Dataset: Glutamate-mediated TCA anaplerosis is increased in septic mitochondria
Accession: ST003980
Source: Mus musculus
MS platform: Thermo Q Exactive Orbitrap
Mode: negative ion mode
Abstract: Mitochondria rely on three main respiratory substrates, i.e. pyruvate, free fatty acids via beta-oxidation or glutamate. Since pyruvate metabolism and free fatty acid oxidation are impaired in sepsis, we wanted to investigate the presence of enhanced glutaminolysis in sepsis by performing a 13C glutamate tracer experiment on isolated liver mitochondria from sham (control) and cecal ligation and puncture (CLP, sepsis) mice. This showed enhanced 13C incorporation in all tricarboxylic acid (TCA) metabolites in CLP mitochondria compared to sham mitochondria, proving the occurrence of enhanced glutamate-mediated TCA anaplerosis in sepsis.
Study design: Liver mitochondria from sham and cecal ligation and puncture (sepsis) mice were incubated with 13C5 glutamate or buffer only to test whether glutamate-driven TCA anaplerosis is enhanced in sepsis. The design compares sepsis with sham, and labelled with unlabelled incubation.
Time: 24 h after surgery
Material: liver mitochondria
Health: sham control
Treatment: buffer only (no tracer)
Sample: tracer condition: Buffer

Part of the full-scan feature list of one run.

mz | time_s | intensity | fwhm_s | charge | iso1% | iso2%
663.459 | 1999 | 2.5e5 | 8 | - | - | -
683.548 | 1999 | 2.1e5 | 9 | 1 | 59 | -
625.524 | 1999 | 1.3e6 | 9 | 1 | 40 | 10
280.229 | 1999 | 5.7e5 | 9 | - | - | -
347.221 | 1999 | 4.6e5 | 10 | 1 | 19 | -
1036.786 | 1999 | 3.1e5 | 9 | 1 | 71 | -
337.192 | 1999 | 2.2e5 | 10 | - | - | -
444.244 | 1999 | 2.1e5 | 11 | - | - | -
438.361 | 2000 | 2.1e5 | 9 | - | - | -
876.609 | 2000 | 1.9e5 | 64 | 1 | 56 | -
443.241 | 2001 | 7.4e5 | 11 | - | - | -
279.217 | 2001 | 2.2e5 | 9 | - | - | -
655.422 | 2002 | 3.2e6 | 8 | 1 | 43 | 10
279.244 | 2002 | 1.2e6 | 6 | - | - | -
721.501 | 2002 | 2.2e5 | 156 | - | - | -
87.045 | 2002 | 3.8e6 | 64 | - | - | -
677.621 | 2002 | 7.2e5 | 7 | 1 | 52 | -
935.656 | 2002 | 6.5e5 | 6 | 1 | 65 | 23
457.403 | 2004 | 2.0e6 | 14 | 1 | 28 | -
433.358 | 2004 | 3.1e5 | 11 | 1 | 32 | 44
283.265 | 2005 | 4.8e6 | 108 | - | - | -
526.461 | 2005 | 5.4e5 | 10 | 1 | 33 | -
397.381 | 2005 | 2.9e5 | 9 | - | - | -
333.206 | 2005 | 2.8e5 | 13 | - | - | -
415.324 | 2005 | 2.1e5 | 8 | 1 | 27 | -
915.526 | 2005 | 1.2e6 | 5 | 1 | 58 | 17
740.524 | 2005 | 2.8e5 | 161 | - | - | -
77.260 | 2006 | 3.9e5 | 8 | - | - | -
681.297 | 2006 | 3.1e5 | 8 | 1 | 35 | -
790.559 | 2006 | 2.9e5 | 191 | - | - | -
77.259 | 2007 | 2.4e5 | 8 | - | - | -
355.298 | 2007 | 2.7e6 | 9 | 1 | 23 | 3
443.387 | 2007 | 5.7e5 | 13 | 1 | 33 | -
711.307 | 2007 | 4.7e5 | 8 | 1 | 34 | -
698.287 | 2007 | 3.8e5 | 8 | - | - | -
671.268 | 2007 | 3.0e5 | 8 | 1 | 45 | 42
473.402 | 2007 | 2.2e5 | 36 | - | - | -
447.136 | 2007 | 2.2e5 | 8 | - | - | -
762.584 | 2009 | 1.2e6 | 228 | - | - | -
299.271 | 2009 | 2.6e5 | 15 | - | - | -
405.270 | 2010 | 1.4e6 | 7 | 1 | 22 | 6
507.382 | 2011 | 2.1e5 | 36 | - | - | -
461.293 | 2011 | 2.0e5 | 9 | 1 | 31 | -
405.306 | 2013 | 3.5e6 | 166 | - | - | -
345.284 | 2013 | 2.1e6 | 32 | 1 | 18 | 4
123.012 | 2013 | 2.4e5 | 33 | - | - | -
596.575 | 2014 | 7.9e5 | 20 | 1 | 40 | -
605.466 | 2014 | 2.4e5 | 30 | - | - | -
331.268 | 2017 | 2.0e6 | 35 | - | - | -
112.052 | 2017 | 3.4e5 | 330 | - | - | -
339.234 | 2017 | 3.3e5 | 6 | 1 | 24 | -
267.234 | 2018 | 3.0e6 | 13 | - | - | -
528.477 | 2018 | 2.5e5 | 24 | - | - | -
268.237 | 2020 | 5.9e5 | 12 | - | - | -
417.324 | 2020 | 2.0e5 | 12 | 1 | 24 | -
405.224 | 2020 | 2.6e5 | 9 | 1 | 32 | -
214.072 | 2021 | 9.4e5 | 405 | - | - | -
455.424 | 2021 | 4.3e5 | 8 | 1 | 30 | -
491.361 | 2023 | 2.4e5 | 36 | - | - | -
413.292 | 2024 | 5.4e5 | 9 | - | - | -
333.281 | 2024 | 1.9e5 | 14 | - | - | -
301.218 | 2025 | 2.3e5 | 11 | 1 | 24 | -
747.517 | 2026 | 5.5e5 | 31 | - | - | -
332.272 | 2026 | 3.4e5 | 33 | - | - | -
455.387 | 2026 | 2.0e5 | 17 | - | - | -
480.311 | 2031 | 1.2e6 | 35 | 1 | 25 | -
108.996 | 2031 | 1.9e5 | 38 | - | - | -
491.379 | 2033 | 2.0e5 | 29 | - | - | -
223.021 | 2035 | 2.8e6 | 15 | - | - | -
255.234 | 2036 | 4.2e6 | 5 | - | - | -
337.237 | 2036 | 3.4e5 | 36 | - | - | -
459.329 | 2039 | 2.3e5 | 19 | 1 | 41 | -
345.017 | 2040 | 2.6e6 | 7 | - | - | -
96.960 | 2041 | 1.4e6 | 57 | - | - | -
113.022 | 2041 | 1.7e6 | 39 | - | - | -
204.971 | 2041 | 2.3e5 | 19 | - | - | -
246.982 | 2042 | 5.9e5 | 22 | - | - | -
200.946 | 2042 | 4.7e5 | 22 | - | - | -
218.987 | 2042 | 2.5e5 | 21 | - | - | -
99.007 | 2043 | 4.4e5 | 30 | - | - | -
275.011 | 2043 | 3.8e5 | 17 | - | - | -
289.026 | 2043 | 2.5e5 | 18 | - | - | -
241.107 | 2043 | 1.0e6 | 36 | - | - | -
249.034 | 2043 | 2.3e5 | 20 | - | - | -
282.949 | 2044 | 4.8e5 | 19 | - | - | -
296.185 | 2044 | 2.6e5 | 29 | - | - | -
181.010 | 2044 | 9.2e5 | 28 | - | - | -
185.044 | 2044 | 5.2e5 | 33 | - | - | -
357.014 | 2044 | 3.3e5 | 16 | - | - | -
331.037 | 2044 | 2.4e5 | 19 | - | - | -
342.998 | 2045 | 3.5e5 | 16 | - | - | -
235.018 | 2046 | 4.2e5 | 23 | - | - | -
328.986 | 2046 | 2.9e5 | 20 | - | - | -
286.975 | 2046 | 2.1e5 | 15 | - | - | -
365.269 | 2046 | 6.9e5 | 16 | 1 | 21 | -
291.045 | 2046 | 2.0e5 | 19 | - | - | -
399.025 | 2047 | 5.7e5 | 17 | 1 | 12 | -
447.272 | 2047 | 3.1e5 | 16 | - | - | -
526.461 | 2047 | 2.1e5 | 16 | 1 | 35 | -
425.002 | 2047 | 2.4e5 | 13 | - | - | -
413.041 | 2048 | 2.3e5 | 16 | - | - | -
329.250 | 2048 | 7.1e5 | 13 | - | - | -
263.013 | 2049 | 2.2e6 | 25 | - | - | -
169.049 | 2049 | 1.3e6 | 37 | - | - | -
303.006 | 2049 | 1.2e6 | 19 | 1 | 11 | 11
317.022 | 2049 | 1.1e6 | 19 | 1 | 8 | -
277.029 | 2049 | 8.3e5 | 26 | - | - | -
331.001 | 2049 | 7.3e5 | 17 | - | - | -
143.992 | 2049 | 4.9e5 | 19 | - | - | -
157.012 | 2049 | 3.2e5 | 16 | - | - | -
443.015 | 2049 | 3.2e5 | 16 | - | - | -
364.953 | 2049 | 2.7e5 | 16 | - | - | -
323.110 | 2049 | 2.5e5 | 29 | - | - | -
370.994 | 2049 | 2.5e5 | 15 | - | - | -
248.998 | 2049 | 2.3e5 | 19 | - | - | -
385.009 | 2050 | 1.6e6 | 18 | 1 | 10 | 10
469.009 | 2050 | 6.8e5 | 17 | - | - | -
455.052 | 2050 | 3.8e5 | 19 | - | - | -
583.024 | 2050 | 2.7e5 | 16 | - | - | -
373.048 | 2051 | 4.0e5 | 20 | - | - | -
251.052 | 2051 | 3.7e5 | 36 | - | - | -
410.989 | 2051 | 2.8e5 | 31 | - | - | -
481.029 | 2051 | 2.2e5 | 15 | - | - | -
359.032 | 2052 | 7.7e5 | 23 | 1 | 12 | -
467.013 | 2052 | 7.3e5 | 16 | 1 | 14 | -
413.005 | 2052 | 5.9e5 | 19 | 1 | 11 | 12
551.012 | 2052 | 4.5e5 | 23 | 1 | 14 | -
525.019 | 2052 | 4.5e5 | 15 | - | - | -
549.016 | 2052 | 3.1e5 | 13 | - | - | -
665.026 | 2052 | 3.0e5 | 17 | 1 | 19 | -
492.992 | 2052 | 2.2e5 | 33 | - | - | -
689.024 | 2052 | 2.2e5 | 15 | - | - | -
116.973 | 2053 | 4.4e5 | 52 | - | - | -
691.019 | 2053 | 2.8e5 | 19 | - | - | -
431.054 | 2053 | 1.9e5 | 33 | - | - | -
333.055 | 2053 | 6.6e5 | 33 | - | - | -
495.008 | 2053 | 3.7e5 | 29 | 1 | 16 | -
747.028 | 2053 | 3.2e5 | 15 | 1 | 21 | -
537.055 | 2053 | 2.0e5 | 17 | - | - | -
141.014 | 2054 | 3.7e5 | 3 | - | - | -
607.022 | 2054 | 2.7e5 | 17 | - | - | -
441.036 | 2055 | 5.2e5 | 21 | - | - | -
523.040 | 2055 | 3.3e5 | 18 | - | - | -
427.020 | 2055 | 4.6e6 | 28 | 1 | 11 | 3
509.024 | 2055 | 2.7e6 | 23 | 1 | 14 | 45
591.027 | 2055 | 1.7e6 | 20 | - | - | -
567.029 | 2055 | 1.0e6 | 24 | 1 | 17 | 5
649.032 | 2055 | 9.9e5 | 21 | - | - | -
415.059 | 2055 | 8.6e5 | 28 | 1 | 18 | -
485.026 | 2055 | 5.0e5 | 29 | - | - | -
911.030 | 2055 | 2.3e5 | 16 | - | - | -
141.014 | 2056 | 4.0e5 | 8 | - | - | -
497.062 | 2057 | 7.1e5 | 25 | 1 | 17 | -
656.998 | 2057 | 3.0e5 | 23 | - | - | -
362.983 | 2057 | 2.9e5 | 34 | - | - | -
731.033 | 2057 | 1.1e6 | 19 | 1 | 21 | 8
813.035 | 2057 | 8.7e5 | 17 | 1 | 23 | 8
673.029 | 2057 | 7.3e5 | 19 | 1 | 21 | -
429.016 | 2057 | 5.1e5 | 36 | - | - | -
661.068 | 2057 | 4.6e5 | 19 | 1 | 26 | -
743.069 | 2057 | 3.1e5 | 18 | - | - | -
574.995 | 2057 | 2.8e5 | 29 | - | - | -
592.030 | 2057 | 2.7e5 | 19 | - | - | -
829.029 | 2057 | 2.6e5 | 16 | 1 | 24 | 26
633.015 | 2057 | 2.4e5 | 26 | - | - | -
677.062 | 2057 | 2.1e5 | 18 | - | - | -
577.011 | 2057 | 1.9e5 | 28 | - | - | -
675.024 | 2058 | 9.2e5 | 27 | - | - | -
895.036 | 2058 | 5.4e5 | 15 | 1 | 30 | -
595.060 | 2058 | 2.0e5 | 25 | - | - | -
755.030 | 2058 | 2.4e5 | 15 | - | - | -
444.986 | 2058 | 2.2e5 | 29 | - | - | -
306.027 | 2059 | 1.5e6 | 30 | - | - | -
405.114 | 2059 | 1.9e5 | 27 | - | - | -
650.035 | 2059 | 2.1e5 | 17 | 1 | 41 | -
797.040 | 2060 | 1.9e6 | 17 | - | - | -
716.042 | 2060 | 7.8e5 | 19 | 1 | 35 | -
579.066 | 2060 | 5.2e5 | 20 | - | - | -
865.026 | 2060 | 1.9e5 | 19 | - | - | -
715.039 | 2062 | 3.8e6 | 19 | - | - | -
961.042 | 2062 | 7.3e5 | 15 | - | - | -
757.026 | 2062 | 5.7e5 | 24 | 1 | 22 | -
825.070 | 2062 | 2.1e5 | 19 | - | - | -
879.041 | 2062 | 1.0e6 | 15 | 1 | 29 | -
619.021 | 2062 | 6.4e5 | 26 | - | - | -
798.044 | 2062 | 4.7e5 | 16 | 1 | 31 | -
839.027 | 2062 | 4.5e5 | 21 | 1 | 28 | -
977.036 | 2062 | 3.5e5 | 16 | 1 | 28 | -
921.028 | 2062 | 3.4e5 | 20 | - | - | -
1043.041 | 2062 | 3.1e5 | 13 | - | - | -
70.340 | 2062 | 2.1e5 | 18 | - | - | -
307.028 | 2064 | 2.9e5 | 25 | - | - | -
783.025 | 2064 | 2.5e5 | 21 | - | - | -
676.028 | 2064 | 1.9e5 | 28 | - | - | -
455.015 | 2066 | 1.2e6 | 33 | - | - | -
373.012 | 2066 | 1.7e6 | 39 | 1 | 11 | -
593.022 | 2066 | 1.1e6 | 30 | - | - | -
537.019 | 2066 | 1.0e6 | 27 | - | - | -
701.023 | 2066 | 6.3e5 | 24 | - | - | -
738.999 | 2066 | 2.0e5 | 27 | - | - | -
456.019 | 2071 | 1.9e5 | 29 | - | - | -
291.008 | 2073 | 1.0e6 | 43 | - | - | -
209.005 | 2074 | 4.5e5 | 51 | - | - | -
127.002 | 2076 | 2.2e6 | 50 | - | - | -
649.010 | 2078 | 2.7e5 | 13 | 1 | 22 | -
485.005 | 2080 | 6.2e5 | 12 | 1 | 17 | -
567.008 | 2080 | 4.0e5 | 12 | - | - | -
403.002 | 2081 | 7.4e5 | 13 | - | - | -
320.998 | 2081 | 4.2e5 | 13 | 1 | 9 | -
156.991 | 2082 | 6.1e5 | 23 | 1 | 6 | -
127.002 | 2086 | 2.2e6 | 4 | - | - | -
141.020 | 2086 | 2.1e5 | 5 | - | - | -
217.004 | 2089 | 2.3e6 | 4 | - | - | -
529.040 | 2089 | 6.6e5 | 8 | 1 | 22 | 15
611.043 | 2089 | 2.7e5 | 7 | 1 | 32 | 20
449.034 | 2089 | 2.4e5 | 10 | 1 | 16 | -
325.018 | 2089 | 2.2e5 | 10 | - | - | -
693.045 | 2089 | 2.1e5 | 5 | 1 | 33 | -
407.021 | 2089 | 2.1e5 | 8 | 1 | 15 | 16
365.033 | 2091 | 2.6e6 | 10 | 1 | 10 | 14
447.037 | 2091 | 1.9e6 | 10 | 1 | 17 | 4
433.021 | 2091 | 4.5e5 | 11 | 1 | 19 | 15
351.017 | 2091 | 3.9e5 | 12 | 1 | 13 | 16
589.048 | 2091 | 3.5e5 | 8 | - | - | -
176.982 | 2091 | 2.2e5 | 10 | - | - | -
283.030 | 2092 | 4.6e6 | 11 | 1 | 10 | 14
507.046 | 2092 | 8.1e5 | 7 | 1 | 32 | 26
425.042 | 2092 | 5.7e5 | 7 | 1 | 26 | 28
174.003 | 2092 | 5.5e5 | 10 | 1 | 11 | 12
301.028 | 2092 | 4.0e5 | 7 | - | - | -
329.023 | 2092 | 2.3e5 | 7 | 1 | 24 | 28
671.051 | 2092 | 2.2e5 | 7 | 1 | 43 | 30
161.011 | 2092 | 2.0e5 | 14 | - | - | -
343.038 | 2092 | 1.6e6 | 7 | 1 | 23 | 27
187.010 | 2093 | 1.3e6 | 13 | 1 | 13 | 3
269.014 | 2093 | 5.1e5 | 11 | 1 | 6 | -
173.031 | 2093 | 3.1e5 | 10 | 1 | 13 | 18
157.036 | 2093 | 2.7e5 | 10 | 1 | 17 | 18
202.029 | 2094 | 1.7e6 | 10 | - | - | -
359.016 | 2094 | 5.8e5 | 13 | 1 | 14 | -
441.020 | 2094 | 3.2e5 | 13 | 1 | 22 | 16
523.023 | 2094 | 2.6e5 | 11 | - | - | -
284.033 | 2094 | 2.2e5 | 10 | - | - | -
159.015 | 2094 | 3.0e5 | 11 | - | - | -
189.009 | 2096 | 4.3e5 | 21 | 1 | 7 | -
381.011 | 2098 | 6.1e5 | 24 | - | - | -
189.980 | 2098 | 3.8e5 | 25 | - | - | -
374.994 | 2099 | 2.3e5 | 20 | - | - | -
299.007 | 2099 | 1.4e6 | 25 | 1 | 9 | 2
463.014 | 2100 | 3.0e5 | 22 | 1 | 18 | -
220.997 | 2101 | 2.4e5 | 26 | - | - | -
231.979 | 2103 | 2.9e5 | 21 | 1 | 9 | -
202.988 | 2107 | 7.6e5 | 37 | - | - | -
115.921 | 2108 | 1.7e6 | 41 | - | - | -
234.977 | 2108 | 1.4e6 | 24 | 1 | 6 | 41
115.921 | 2148 | 1.2e6 | 15 | - | - | -
115.921 | 2152 | 1.1e6 | 3 | - | - | -
105.038 | 2171 | 3.6e5 | 111 | - | - | -
101.025 | 2181 | 4.4e5 | 111 | - | - | -
116.929 | 2183 | 6.2e5 | 86 | - | - | -
179.015 | 2186 | 1.4e6 | 15 | - | - | -
116.929 | 2191 | 6.3e5 | 6 | - | - | -
115.921 | 2201 | 1.1e6 | 19 | - | - | -
